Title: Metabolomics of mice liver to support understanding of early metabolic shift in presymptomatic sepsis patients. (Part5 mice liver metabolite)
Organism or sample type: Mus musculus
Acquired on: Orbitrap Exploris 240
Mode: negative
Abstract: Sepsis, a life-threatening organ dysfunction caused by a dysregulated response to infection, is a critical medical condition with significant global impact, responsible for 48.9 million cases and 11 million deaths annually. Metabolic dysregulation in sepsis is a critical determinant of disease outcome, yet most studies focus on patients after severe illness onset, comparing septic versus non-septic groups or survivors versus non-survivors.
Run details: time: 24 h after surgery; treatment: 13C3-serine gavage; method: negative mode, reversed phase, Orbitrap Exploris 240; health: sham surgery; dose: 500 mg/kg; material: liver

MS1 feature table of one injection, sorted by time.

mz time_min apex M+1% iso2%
187.889 10.53 4.5e4 - -
219.951 10.54 9.5e4 - -
191.932 10.54 5.6e4 - -
289.895 10.55 4.5e4 - -
384.874 10.56 4.6e4 - -
165.844 10.57 4.7e4 - -
469.284 10.59 1.6e5 26 -
583.811 10.61 6.5e4 - -
500.785 10.64 2.6e5 - -
498.785 10.64 2.3e5 - -
455.803 10.64 2.1e5 - -
223.901 10.64 2.0e5 - -
219.951 10.64 1.9e5 - -
469.782 10.64 1.8e5 - -
350.858 10.64 1.8e5 - -
183.856 10.64 1.6e5 - -
561.865 10.64 1.5e5 - -
597.790 10.64 1.3e5 - -
212.911 10.64 1.3e5 - -
222.950 10.64 1.2e5 - -
106.944 10.64 1.2e5 - -
406.862 10.64 1.1e5 - -
175.962 10.64 9.9e4 - -
262.859 10.64 9.2e4 - -
241.914 10.64 8.0e4 - -
201.866 10.64 7.8e4 - -
418.846 10.64 6.1e4 - -
390.872 10.64 6.1e4 - -
114.949 10.64 6.0e4 - -
223.951 10.64 5.9e4 - -
482.811 10.64 5.6e4 - -
678.796 10.64 5.6e4 - -
657.717 10.64 5.4e4 - -
605.757 10.64 5.2e4 - -
263.866 10.64 5.0e4 - -
235.827 10.64 5.0e4 - -
227.901 10.64 5.0e4 - -
221.954 10.64 4.6e4 - -
216.870 10.64 4.5e4 - -
426.103 10.66 5.2e4 - -
